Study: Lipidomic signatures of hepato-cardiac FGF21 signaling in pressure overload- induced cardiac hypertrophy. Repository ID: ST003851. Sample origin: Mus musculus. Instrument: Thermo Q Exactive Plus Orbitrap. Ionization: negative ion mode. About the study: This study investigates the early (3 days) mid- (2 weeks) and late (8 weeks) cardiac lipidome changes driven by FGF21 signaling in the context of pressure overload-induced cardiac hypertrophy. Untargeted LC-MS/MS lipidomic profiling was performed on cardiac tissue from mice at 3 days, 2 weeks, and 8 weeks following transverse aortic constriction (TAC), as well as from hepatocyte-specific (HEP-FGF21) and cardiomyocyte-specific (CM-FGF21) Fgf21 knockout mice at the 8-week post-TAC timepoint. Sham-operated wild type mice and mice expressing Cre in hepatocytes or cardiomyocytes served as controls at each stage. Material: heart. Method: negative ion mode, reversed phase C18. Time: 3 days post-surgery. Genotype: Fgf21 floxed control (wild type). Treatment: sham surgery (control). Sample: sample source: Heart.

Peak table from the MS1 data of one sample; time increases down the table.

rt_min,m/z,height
7.94,850.4466,1.7e5
7.94,892.5350,8.2e4
7.95,747.1832,1.6e5
7.95,311.1692,1.6e5
7.95,889.4050,1.2e5
7.95,481.0134,9.0e4
7.95,615.0461,6.8e4
7.95,473.0049,6.3e4
7.96,836.5464,1.2e5
7.96,555.0296,1.2e5
7.98,890.4047,1.6e5
7.98,745.8525,1.3e5
7.99,894.4449,2.8e5
7.99,171.0188,7.9e4
7.99,363.0094,6.2e4
8.00,527.0351,7.9e4
8.00,600.5212,7.8e4
8.00,679.0587,6.3e4
8.01,897.4468,1.7e5
8.01,595.0232,8.9e4
8.01,627.0289,8.8e4
8.02,1488.0446,1.8e5
8.02,839.5909,1.8e5
8.02,194.9233,9.0e4
8.02,577.0322,8.5e4
8.02,230.9879,7.0e4
8.03,781.5033,8.8e4
8.03,389.0065,7.8e4
8.03,623.0543,7.7e4
8.03,483.0097,7.6e4
8.03,284.9970,6.7e4
8.04,904.6082,9.7e4
8.04,297.1629,7.6e4
8.04,431.0164,7.2e4
8.04,451.0395,6.6e4
8.04,607.0227,6.2e4
8.06,849.5850,1.8e5
8.06,299.0163,7.2e4
8.06,248.9991,6.7e4
8.06,629.0255,6.4e4
8.06,591.0480,6.2e4
8.07,413.0260,1.0e5
8.07,381.0202,8.5e4
8.07,587.0357,7.2e4
8.07,926.4556,6.8e4
8.08,559.0412,7.7e4
8.08,804.5682,6.4e4
8.08,403.0217,6.1e4
8.09,848.5813,3.1e5
8.09,889.4537,8.7e4
8.09,157.8997,8.5e4
8.11,159.9776,1.8e5
8.11,925.4539,1.2e5
8.11,605.0269,7.5e4
8.11,449.0068,6.4e4
8.12,331.0029,6.7e4
8.12,673.0330,6.6e4
8.12,639.0479,6.2e4
8.13,924.4722,2.2e5
8.13,523.0404,7.2e4
8.13,583.0404,6.3e4
8.14,601.0311,7.3e4
8.14,267.0099,7.2e4
8.14,611.0342,7.2e4
8.14,787.5977,6.7e4
8.14,297.1532,6.3e4
8.14,912.4282,6.2e4
8.14,535.0224,6.2e4
8.15,925.5819,9.9e4
8.15,915.4212,9.6e4
8.15,245.0041,8.3e4
8.15,477.0382,7.6e4
8.15,481.0131,7.3e4
8.15,651.0287,7.0e4
8.15,567.0287,6.9e4
8.15,517.0313,6.3e4
8.17,808.5504,9.7e4
8.17,563.0166,7.0e4
8.17,675.0474,6.7e4
8.17,242.1760,6.7e4
8.17,817.5601,6.6e4
8.17,641.0446,6.4e4
8.18,222.8839,9.7e4
8.18,317.0070,8.5e4
8.18,591.0479,6.2e4
8.18,423.0085,6.2e4
8.18,655.0239,6.2e4
8.19,851.5650,2.8e5
8.19,325.1849,1.4e5
8.19,916.4207,9.8e4
8.19,267.0064,7.9e4
8.19,585.0202,6.6e4
8.19,707.0538,6.2e4
8.19,491.0344,6.1e4
8.20,920.4607,3.2e5
8.20,841.5206,1.2e5
8.20,816.5563,8.3e4
8.20,495.0289,8.0e4
8.20,363.0294,7.1e4
8.20,493.0498,6.3e4
8.21,625.0501,8.2e4
8.21,545.0259,6.9e4
8.21,607.0597,6.7e4
8.23,837.5502,2.5e5
8.23,734.5144,1.1e5
8.23,918.4206,9.8e4
8.23,234.9996,8.3e4
8.23,417.0173,8.1e4
8.23,555.0297,7.9e4
8.23,891.4289,7.5e4
8.23,238.9946,7.5e4
8.24,198.8636,1.4e5
8.24,463.0229,1.1e5
8.24,902.4649,8.4e4
8.24,657.0199,7.4e4
8.24,230.9881,7.1e4
8.24,623.0542,6.8e4
8.24,190.8874,6.8e4
8.24,334.9978,6.2e4
8.25,840.5174,1.7e5
8.25,259.9011,9.5e4
8.25,762.5662,8.5e4
8.25,513.0194,7.7e4
8.25,557.0255,6.2e4
8.26,865.4530,1.1e5
8.26,202.8564,9.3e4
8.26,539.0350,8.3e4
8.26,505.0120,6.3e4
8.27,911.4304,9.6e4
8.27,421.0122,7.8e4
8.27,481.3330,7.6e4
8.27,615.0465,7.6e4
8.27,1070.3884,7.4e4
8.27,212.9972,7.3e4
8.27,643.0411,7.0e4
8.28,848.4560,1.8e5
8.28,473.2831,1.2e5
8.28,293.1764,1.0e5
8.28,169.0858,7.5e4
8.28,659.0361,7.1e4
8.28,365.0047,6.2e4
8.29,826.5625,1.4e5
8.29,453.0185,7.4e4
8.29,274.9960,6.3e4
8.29,401.0426,6.2e4
8.30,767.5338,1.1e5
8.30,229.0090,8.2e4
8.30,671.0361,6.8e4
8.32,215.8454,1.2e5
8.32,200.1185,1.1e5
8.32,301.9560,7.3e4
8.32,358.9959,6.7e4
8.32,597.0192,6.6e4
8.32,230.9880,6.3e4
8.32,180.9908,6.2e4
8.34,864.4503,1.6e5
8.34,265.0107,1.0e5
8.34,245.0042,8.5e4
8.34,433.0122,8.3e4
8.34,912.4555,7.5e4
8.34,395.0154,7.4e4
8.35,897.4597,2.2e5
8.35,212.9973,1.1e5
8.35,202.9929,9.1e4
8.35,284.9974,6.7e4
8.36,212.9102,2.2e5
8.36,415.0216,8.5e4
8.36,804.5561,8.4e4
8.36,230.9882,8.2e4
8.36,319.0026,8.0e4
8.36,443.0162,7.6e4
8.36,353.0248,7.0e4
8.37,913.4541,2.4e5
8.38,752.5251,1.4e5
8.38,308.9982,7.9e4
8.38,515.0153,7.9e4
8.38,194.9878,7.1e4
8.38,276.9917,6.8e4
8.39,1207.7706,2.3e5
8.39,875.5669,1.4e5
8.39,248.9992,7.6e4
8.40,762.5381,2.6e5
8.40,423.0081,7.4e4
8.40,303.0076,7.0e4
8.40,245.0041,6.4e4
8.40,385.0312,6.3e4
8.41,220.8868,1.7e5
8.41,291.0076,1.3e5
8.41,547.0218,7.5e4
8.41,332.9987,6.6e4
8.41,224.9954,6.5e4
8.43,342.8558,2.3e5
8.43,767.5463,1.8e5
8.43,209.0036,1.1e5
8.43,339.0087,9.3e4
8.43,206.9879,8.6e4
8.43,321.0183,7.1e4
8.43,314.8610,6.3e4
8.45,192.9885,8.4e4
8.45,511.0400,8.2e4
8.45,335.0142,7.0e4
8.45,353.0049,6.7e4
8.45,593.0440,6.6e4
8.46,214.9931,8.9e4
8.46,987.5286,6.7e4
8.46,240.9905,6.5e4
8.46,589.0321,6.2e4
8.47,262.9952,8.7e4
8.47,205.0086,8.0e4
8.47,403.0218,7.1e4
8.47,187.1060,7.0e4
8.47,449.0238,6.4e4
8.48,341.8580,1.7e5
8.48,341.0044,1.2e5
8.48,300.9920,9.9e4
8.48,185.0021,7.1e4
8.48,363.0097,6.9e4
8.48,183.0065,6.7e4
8.49,273.0170,1.1e5
8.49,180.9883,9.5e4
8.49,383.0155,9.4e4
8.49,340.8602,7.6e4
8.49,253.0105,6.8e4
8.49,281.0057,6.8e4
8.49,221.0038,6.6e4
8.49,271.0012,6.5e4
8.49,223.0194,6.4e4
8.50,241.0103,1.3e5
8.50,373.0110,1.2e5
8.50,187.9772,1.1e5
8.50,168.9906,6.3e4
8.50,563.0335,6.2e4
8.51,1029.5260,1.1e5
8.51,257.0053,7.7e4
8.51,561.0373,7.3e4
8.51,230.9883,6.8e4
8.51,260.9994,6.5e4
8.53,946.5808,1.5e5
8.53,842.5919,1.4e5
8.53,188.9971,1.2e5
8.53,519.0271,7.5e4
8.53,204.9886,7.3e4
8.53,565.0491,6.7e4
8.53,513.0363,6.3e4
8.53,433.0485,6.2e4
8.54,543.0468,7.9e4
8.54,569.0246,7.1e4
8.54,255.0262,6.8e4
8.54,266.9900,6.2e4
8.55,451.0394,8.7e4
8.55,651.0282,6.5e4
8.55,623.0347,6.2e4
8.56,992.5694,2.8e5
8.56,1028.5244,2.3e5
8.56,864.6138,2.0e5
8.56,818.5462,1.9e5
8.56,204.9396,1.4e5
8.56,672.4985,1.3e5
8.56,315.0079,7.7e4
8.57,162.8922,1.8e5
8.57,583.0403,8.0e4
8.57,515.0519,7.3e4
8.60,1026.5237,2.3e5
8.60,180.9720,9.9e4
8.60,158.8919,7.0e4
8.60,575.0532,6.6e4
8.61,202.9388,1.2e5
8.61,391.0026,1.0e5
8.61,206.9719,1.0e5
8.61,161.8928,8.6e4
8.61,491.0342,8.5e4
8.62,887.5656,2.8e5
8.62,913.5811,1.9e5
8.62,870.4471,1.9e5
8.62,932.5435,1.6e5
8.62,156.8935,1.2e5
8.62,947.5823,1.0e5
8.62,194.9234,6.4e4
8.63,871.4467,2.4e5
8.63,201.9399,1.3e5
8.63,896.5863,1.0e5
8.63,587.0150,8.3e4
8.63,507.0284,8.1e4
8.63,803.5443,7.4e4
8.64,883.6050,1.8e5
8.64,993.5740,1.8e5
8.64,877.7414,1.3e5
8.64,178.9766,9.7e4
8.64,429.0371,7.6e4
8.64,171.0063,6.9e4
8.65,289.0111,8.1e4
8.65,816.5556,1.6e5
8.65,715.5666,1.1e5
8.65,164.8942,8.5e4
8.65,190.8874,8.1e4
8.65,180.9725,7.7e4
8.65,203.9401,7.1e4
8.65,315.0275,6.7e4
8.65,531.0270,6.5e4
8.67,533.0426,9.2e4
8.67,190.9931,8.6e4
8.68,822.4396,2.7e5
8.68,895.5820,1.5e5
8.68,399.0100,8.0e4
8.69,820.5778,1.6e5
8.69,160.8914,1.5e5
8.69,872.4482,1.2e5
8.69,877.7324,1.0e5
8.69,837.5512,6.8e4
8.70,870.5611,1.0e5
8.70,813.5483,8.3e4
8.70,545.0256,7.3e4
8.70,239.0143,6.3e4
8.71,754.5308,2.1e5
8.71,547.0217,1.3e5
8.71,198.9409,9.5e4
8.71,499.0213,6.8e4
8.71,553.0508,6.5e4
8.73,862.5621,1.6e5
8.73,212.9972,9.8e4
8.73,571.0411,8.3e4
8.73,431.0157,7.7e4
8.74,493.0306,7.5e4
8.74,675.0471,6.9e4
8.74,651.0482,6.3e4
8.75,216.9923,8.2e4
8.75,862.5982,8.2e4
8.75,399.0270,8.1e4
8.75,363.0095,7.7e4
8.75,525.0558,7.0e4
8.75,547.0582,6.8e4
8.76,615.0462,9.8e4
8.76,707.0532,7.9e4
8.76,515.0151,7.6e4
8.76,248.9986,7.1e4
8.76,435.0086,7.0e4
8.76,429.0003,6.3e4
8.76,473.0051,6.2e4
8.77,1029.5265,8.3e4
8.77,358.9957,7.5e4
8.77,539.0349,7.0e4
8.77,890.4662,6.2e4
8.78,281.0056,1.2e5
8.78,315.0078,8.7e4
8.78,298.9962,7.8e4
8.78,507.0282,7.1e4
8.78,220.9837,6.9e4
8.78,675.0288,6.4e4
8.79,152.9956,1.1e5
8.79,483.0457,7.5e4
8.79,493.0497,7.3e4
8.79,835.5339,7.1e4
8.80,836.5814,2.6e5
8.80,718.5409,2.5e5
8.80,896.4602,1.8e5
8.80,205.0085,9.6e4
8.80,176.9970,9.2e4
8.80,527.0349,7.7e4
8.80,575.0350,6.8e4
8.80,269.0055,6.7e4
8.80,391.2266,6.5e4
8.80,359.0144,6.4e4
8.80,375.0094,6.2e4
8.81,1482.0909,1.9e5
8.81,892.5389,1.2e5
8.81,928.4926,1.1e5
8.81,899.4629,8.6e4
8.81,523.0402,8.0e4
8.81,353.0048,7.0e4
8.81,703.0413,6.3e4
8.82,283.0013,1.2e5
8.82,192.9884,1.0e5
8.82,561.0371,9.0e4
8.82,230.9878,8.3e4
8.83,222.9994,1.1e5
8.83,719.5436,9.4e4
8.83,228.9916,8.5e4
8.83,220.8868,7.7e4
8.83,347.0142,7.1e4
8.83,495.0287,7.1e4
8.83,621.0382,6.8e4
8.84,837.5856,1.5e5
8.84,850.5976,1.2e5
8.84,445.0122,8.5e4
8.84,826.5617,7.9e4
8.84,537.0182,7.6e4
8.84,641.0449,6.6e4
8.84,336.9934,6.3e4
8.85,551.0336,1.0e5
8.85,186.9978,9.9e4
8.85,262.9950,9.6e4
8.85,565.0488,8.9e4
8.85,926.4928,8.5e4
8.85,893.5413,8.4e4
8.85,284.9970,7.1e4
8.86,814.5983,2.5e5
8.86,927.4911,1.6e5
8.86,259.0010,1.5e5
8.86,323.0138,1.3e5
8.86,433.0121,1.1e5
